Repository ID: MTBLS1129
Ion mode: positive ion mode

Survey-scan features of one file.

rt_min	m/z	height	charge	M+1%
2.95	514.802	3.8e3	2	73
2.95	443.653	3.7e3	-	-
2.95	532.258	1.2e4	1	24
2.95	285.608	6.0e3	-	-
2.95	129.979	3.5e3	-	-
2.95	654.827	3.4e3	2	118
2.95	528.306	3.3e3	1	48
2.95	394.226	3.1e3	3	72
2.97	255.942	1.2e4	-	-
2.97	564.358	1.0e4	1	21
2.97	569.313	5.7e3	-	-
2.97	544.519	3.8e3	2	41
2.97	544.766	3.5e3	-	-
2.98	343.199	2.8e4	1	21
2.98	522.201	3.5e3	-	-
2.98	652.964	3.2e3	-	-
2.98	239.966	6.3e3	-	-
2.98	468.968	3.8e3	-	-
2.98	652.765	3.3e3	-	-
2.99	459.231	2.7e4	2	53
2.99	459.480	2.6e4	-	-
2.99	611.970	1.2e4	1	22
2.99	459.981	6.4e3	-	-
2.99	612.638	6.2e3	-	-
2.99	140.998	5.7e3	-	-
2.99	325.644	4.0e3	-	-
3.00	666.342	4.4e3	-	-
3.00	666.545	4.1e3	-	-
3.00	666.748	3.2e3	-	-
3.00	134.095	1.2e4	1	10
3.00	219.150	1.1e4	-	-
3.00	241.130	9.0e3	-	-
3.00	183.184	5.6e3	-	-
3.00	666.351	5.0e3	-	-
3.01	616.661	1.1e4	3	89
3.01	342.237	3.9e3	-	-
3.01	702.699	3.4e3	3	109
3.02	316.056	1.9e4	-	-
3.02	198.942	1.5e4	-	-
3.02	318.880	1.2e4	-	-
3.02	188.918	1.1e4	-	-
3.02	273.955	7.2e3	-	-
3.02	120.081	6.4e3	-	-
3.02	563.537	5.0e3	-	-
3.02	563.284	4.3e3	2	78
3.02	496.286	3.5e3	-	-
3.02	417.873	3.2e3	-	-
3.03	783.853	1.1e4	2	81
3.03	535.554	5.6e3	3	77
3.03	608.385	7.0e3	-	-
3.03	167.548	4.5e3	-	-
3.03	613.337	3.5e3	-	-
3.04	272.933	7.4e3	-	-
3.04	547.772	6.4e3	2	58
3.05	646.846	2.2e4	2	65
3.05	444.213	6.3e3	3	81
3.05	779.897	4.6e3	2	84
3.05	532.919	3.7e3	-	-
3.06	520.267	1.7e4	3	79
3.06	861.387	8.9e3	2	58
3.06	689.910	4.5e3	-	-
3.06	539.791	3.4e3	2	65
3.07	689.312	1.4e4	-	-
3.07	689.110	1.1e4	1	20
3.07	689.515	1.0e4	-	-
3.07	861.134	8.2e3	2	92
3.07	689.710	6.2e3	-	-
3.07	688.914	5.1e3	-	-
3.07	860.883	4.1e3	-	-
3.07	502.775	3.8e3	-	-
3.08	725.047	3.6e3	3	129
3.08	491.732	1.4e4	2	50
3.08	491.258	4.2e3	-	-
3.08	481.234	4.0e3	3	71
3.08	340.806	3.8e3	3	49
3.09	556.989	2.2e4	3	87
3.09	427.481	5.2e3	2	45
3.09	834.976	4.5e3	2	82
3.09	736.874	3.3e3	2	86
3.09	569.642	5.0e3	3	93
3.09	427.732	4.8e3	-	-
3.09	652.413	4.1e3	-	-
3.09	491.586	3.2e3	-	-
3.10	674.904	7.7e3	-	-
3.10	843.625	6.7e3	-	-
3.10	675.307	6.0e3	-	-
3.10	843.380	5.5e3	2	80
3.10	675.503	4.1e3	-	-
3.10	697.908	4.0e3	-	-
3.10	698.111	3.5e3	-	-
3.10	675.105	6.9e3	-	-
3.10	674.701	4.1e3	1	57
3.10	698.306	3.3e3	-	-
3.10	808.444	3.3e3	-	-
3.11	539.298	1.2e4	3	89
3.11	497.211	1.8e4	3	76
3.11	243.206	1.2e4	-	-
3.11	373.163	3.4e3	-	-
3.11	640.316	3.2e3	-	-
3.12	484.564	4.6e3	-	-
3.12	509.857	4.1e3	3	79
3.12	745.316	4.0e3	2	79
3.12	552.301	3.9e3	2	52
3.12	245.086	3.7e3	-	-
3.12	422.552	1.6e4	3	64
3.12	470.760	1.2e4	2	55
3.12	435.200	6.2e3	3	54
3.12	506.518	5.9e3	-	-
3.12	506.267	5.6e3	2	60
3.12	674.688	3.2e3	-	-
3.13	633.320	9.6e3	2	65
3.13	655.891	4.2e3	2	66
3.14	279.092	7.1e3	-	-
3.14	185.023	3.8e3	-	-
3.14	273.166	1.2e4	1	14
3.14	377.251	3.8e3	-	-
3.15	724.342	5.5e3	-	-
3.15	134.117	3.8e3	-	-
3.15	657.943	3.2e3	-	-
3.15	239.088	2.4e4	-	-
3.15	217.107	6.3e3	-	-
3.16	229.139	1.2e4	1	13
3.16	572.832	5.6e3	2	67
3.16	562.310	4.3e3	-	-
3.16	562.506	3.4e3	-	-
3.16	173.080	3.3e3	-	-
3.16	358.712	2.7e4	2	36
3.16	716.419	8.7e3	-	-
3.16	377.686	7.4e3	2	38
3.16	460.253	3.6e3	-	-
3.16	126.994	3.6e3	-	-
3.17	194.150	5.8e3	-	-
3.18	279.096	6.3e3	-	-
3.18	464.282	3.7e3	-	-
3.19	476.709	5.2e3	-	-
3.19	569.275	4.0e3	3	92
3.19	330.789	3.5e3	3	63
3.19	495.683	5.9e3	2	50
3.20	199.188	3.9e3	-	-
3.20	563.328	8.0e3	3	96
3.21	458.207	1.7e4	2	49
3.21	286.227	1.2e4	2	41
3.21	477.180	5.3e3	-	-
3.21	318.458	4.1e3	3	47
3.21	90.526	3.8e3	-	-
3.21	188.069	3.6e3	-	-
3.21	430.242	2.0e4	1	20
3.21	61.008	3.8e3	-	-
3.21	503.786	3.5e3	-	-
3.22	503.536	3.5e3	2	59
3.22	376.223	3.2e3	-	-
3.23	717.858	7.0e3	2	77
3.23	239.969	6.6e3	-	-
3.24	689.900	1.1e4	2	71
3.25	545.555	4.2e3	-	-
3.25	545.302	3.8e3	2	54
3.25	339.047	3.6e3	-	-
3.26	236.999	4.4e3	-	-
3.26	633.335	4.2e3	2	61
3.26	427.884	4.2e3	3	65
3.26	259.203	1.7e4	-	-
3.26	203.063	8.2e3	-	-
3.26	682.341	5.7e3	2	65
3.27	522.538	4.3e3	2	41
3.27	696.039	4.0e3	3	108
3.27	522.280	3.6e3	2	76
3.27	218.974	3.3e3	-	-
3.28	239.966	6.4e3	1	18
3.28	553.781	1.1e4	-	-
3.28	553.531	9.5e3	2	74
3.28	737.703	5.2e3	3	100
3.29	631.087	4.0e3	2	117
3.29	554.282	3.5e3	-	-
3.30	299.109	2.2e4	1	12
3.31	732.587	3.8e3	2	72
3.31	732.838	3.7e3	-	-
3.31	635.323	3.6e3	3	70
3.31	744.772	3.5e3	-	-
3.32	285.131	1.9e4	-	-
3.32	996.612	1.8e4	-	-
3.32	712.368	1.2e4	-	-
3.32	833.843	3.7e3	-	-
3.32	909.646	3.6e3	-	-
3.32	767.084	1.6e4	-	-
3.32	906.282	1.5e4	-	-
3.32	664.810	1.3e4	-	-
3.32	830.926	1.2e4	-	-
3.32	664.946	7.7e3	-	-
3.32	849.864	7.3e3	-	-
3.32	996.911	6.5e3	-	-
3.32	623.329	5.9e3	-	-
3.32	909.456	5.3e3	-	-
3.32	767.242	5.3e3	-	-
3.32	713.723	4.7e3	-	-
3.32	944.403	4.1e3	-	-
3.32	707.060	3.7e3	-	-
3.32	952.523	3.5e3	-	-
3.33	830.759	2.7e4	-	-
3.33	712.225	2.6e4	-	-
3.33	939.960	2.5e4	-	-
3.33	846.368	2.2e4	-	-
3.33	996.509	1.8e4	-	-
3.33	940.185	1.5e4	-	-
3.33	769.700	1.1e4	-	-
3.33	940.291	1.0e4	-	-
3.33	996.808	9.1e3	-	-
3.33	247.083	8.6e3	-	-
3.33	846.573	7.5e3	-	-
3.33	714.730	6.3e3	-	-
3.33	591.644	6.1e3	3	101
3.33	848.265	5.9e3	-	-
3.33	939.519	5.7e3	-	-
3.33	712.512	5.6e3	-	-
3.33	944.177	5.6e3	-	-
3.33	857.465	5.1e3	-	-
3.33	833.672	4.5e3	-	-
3.33	713.843	3.9e3	3	89
3.33	708.389	3.9e3	-	-
3.33	907.029	3.7e3	-	-
3.33	944.518	3.4e3	-	-
3.33	803.183	3.4e3	-	-
3.33	800.906	3.2e3	-	-
3.33	939.848	2.6e4	-	-
3.33	939.738	1.9e4	3	118
3.33	705.560	1.6e4	-	-
3.33	846.472	1.3e4	-	-
3.33	772.604	7.2e3	-	-
3.33	769.788	6.6e3	-	-
3.33	604.622	5.5e3	-	-
3.33	771.154	5.2e3	-	-
3.33	713.944	5.0e3	-	-
3.33	779.614	4.6e3	-	-
3.33	857.573	3.9e3	-	-
3.33	848.464	3.6e3	-	-
3.33	907.223	3.5e3	-	-
3.33	803.065	3.5e3	-	-
3.33	846.671	3.3e3	-	-
3.34	651.057	2.8e4	-	-
3.34	651.210	1.7e4	-	-
3.34	651.362	7.8e3	-	-
3.34	850.062	5.4e3	-	-
3.34	819.343	4.4e3	3	120
3.34	943.952	3.9e3	3	115
3.34	942.401	3.2e3	-	-
3.35	895.820	7.3e3	-	-
3.35	895.423	7.2e3	-	-
3.35	940.520	3.3e3	-	-
3.35	240.150	1.5e4	-	-
3.35	746.522	8.0e3	3	69
3.35	895.622	7.7e3	-	-
3.35	896.022	5.0e3	-	-
3.35	747.374	3.2e3	-	-
3.36	746.353	7.2e3	3	100
3.36	738.144	5.9e3	-	-
3.36	738.388	5.4e3	-	-
3.36	779.419	4.4e3	-	-
3.36	952.850	3.2e3	-	-
3.37	594.545	1.2e4	2	37
3.37	594.294	8.4e3	2	98
3.37	792.063	3.9e3	-	-
3.38	694.411	6.6e3	2	79
3.38	736.652	3.6e3	-	-
3.38	730.558	3.2e3	-	-
3.39	726.914	1.3e4	2	45
3.39	881.451	1.2e4	-	-
3.39	727.163	1.2e4	-	-
3.39	726.662	8.0e3	-	-
3.39	736.397	3.9e3	-	-
3.39	589.523	3.6e3	-	-
3.39	968.878	3.6e3	-	-
3.39	656.155	3.3e3	-	-
3.39	881.616	4.1e3	-	-
3.39	655.957	4.0e3	-	-
3.39	589.326	3.9e3	-	-
3.39	922.505	3.6e3	-	-
3.39	819.693	3.4e3	-	-
3.40	881.225	1.9e4	-	-
3.40	933.298	1.4e4	-	-
3.40	755.060	4.2e3	-	-
3.40	834.006	4.1e3	-	-
3.40	993.683	3.7e3	-	-
3.41	881.339	1.6e4	-	-
3.41	744.422	4.3e3	2	136
3.41	991.566	1.9e4	1	21
3.41	744.673	8.3e3	2	45
3.41	272.936	6.3e3	-	-
3.41	834.953	6.0e3	-	-
3.41	603.532	3.7e3	-	-
3.41	767.084	3.7e3	-	-
3.43	203.063	9.2e3	1	15
3.43	388.191	3.3e3	-	-
3.45	830.757	3.8e3	-	-
3.45	723.157	3.7e3	-	-
3.45	723.410	6.7e3	-	-
3.45	574.531	6.3e3	-	-
3.45	765.705	4.8e3	3	78
3.45	881.504	3.6e3	-	-
3.46	615.700	6.6e3	-	-
3.46	615.902	5.5e3	-	-
3.46	574.280	5.1e3	2	91
3.46	721.300	3.9e3	-	-
3.46	545.643	3.8e3	3	114
3.46	615.498	3.9e3	-	-
3.46	811.322	3.7e3	-	-
3.47	724.005	1.7e4	-	-
3.47	904.498	1.4e4	-	-
3.47	775.714	1.3e4	-	-
3.47	775.861	5.8e3	-	-
3.47	986.628	5.3e3	-	-
3.47	779.178	4.1e3	-	-
3.47	835.000	2.6e4	-	-
3.47	775.574	2.0e4	-	-
3.47	769.442	1.6e4	-	-
3.47	769.693	1.5e4	-	-
3.47	835.306	1.0e4	-	-
3.47	769.191	1.0e4	1	41
3.47	778.931	6.5e3	2	49
3.47	623.340	6.4e3	-	-
3.47	986.820	5.4e3	-	-
3.47	573.278	5.0e3	2	61
3.47	623.148	4.8e3	-	-
3.47	395.173	3.7e3	3	57
3.47	835.463	3.6e3	-	-
3.47	623.744	3.4e3	-	-
3.47	592.252	3.3e3	2	72
3.48	723.800	2.3e4	-	-
3.48	835.151	1.8e4	-	-
3.48	904.665	1.1e4	-	-
3.48	724.071	8.6e3	-	-
3.48	904.829	6.2e3	-	-
3.48	623.545	5.7e3	-	-
3.48	774.408	4.1e3	-	-
3.48	304.247	6.8e3	-	-
3.48	229.139	5.7e3	-	-
3.49	833.921	7.5e3	-	-
3.49	834.175	6.8e3	-	-
3.49	359.104	5.5e3	-	-
3.49	774.399	4.5e3	-	-
3.49	833.678	3.9e3	-	-
3.49	687.711	3.3e3	-	-
3.50	255.942	1.0e4	-	-
3.50	331.208	7.2e3	-	-
3.50	257.979	3.6e3	-	-
3.52	198.941	1.4e4	-	-
3.52	280.100	8.7e3	-	-
3.52	216.950	3.4e3	-	-
3.53	255.945	1.1e4	-	-
3.53	763.432	9.2e3	2	91
3.53	520.247	4.0e3	-	-
3.53	703.578	3.9e3	-	-
3.53	690.045	3.2e3	-	-
3.54	193.130	3.4e3	-	-
3.54	882.885	4.4e3	2	88
3.54	601.579	4.0e3	3	91
3.55	687.138	3.2e3	-	-
3.55	679.361	3.5e3	-	-
3.56	678.575	1.5e4	-	-
3.56	678.773	1.5e4	-	-
3.56	847.965	1.2e4	2	63
3.56	848.211	1.1e4	-	-
3.56	678.974	9.3e3	-	-
3.56	678.372	8.2e3	-	-
3.56	847.714	6.3e3	1	68
3.56	679.172	4.6e3	-	-
3.56	686.362	4.5e3	-	-
3.56	686.162	4.0e3	-	-
3.56	819.738	4.0e3	-	-
3.56	648.768	3.8e3	2	58
3.56	686.563	3.5e3	-	-
3.56	857.698	3.3e3	-	-
3.57	286.200	3.4e3	-	-
3.59	255.945	1.0e4	-	-
3.60	717.864	8.0e3	2	73
3.60	736.835	4.6e3	-	-
3.60	714.856	2.8e4	2	75
3.60	613.344	2.1e4	2	63
3.60	725.846	8.4e3	2	87
3.60	733.829	7.5e3	2	77
3.60	489.556	7.3e3	3	77
3.60	471.581	5.6e3	3	87
3.61	236.999	4.4e3	-	-
3.62	149.060	1.1e4	-	-
3.62	236.168	4.9e3	-	-
3.62	295.050	3.8e3	-	-
3.63	861.760	3.5e3	-	-
3.63	646.575	6.2e3	2	45
3.63	239.969	5.7e3	-	-
3.63	646.323	4.5e3	2	107
3.63	312.153	3.6e3	-	-
3.64	255.945	1.0e4	-	-
3.64	456.187	5.3e3	2	49
3.65	760.586	3.6e3	-	-
3.65	759.087	3.9e3	-	-
3.66	703.576	3.9e3	-	-
3.66	273.955	3.7e3	-	-
3.67	885.272	3.6e3	-	-
3.68	737.399	7.9e3	3	67
3.68	884.679	7.2e3	-	-
3.68	884.484	6.2e3	-	-
3.68	737.232	6.0e3	3	124
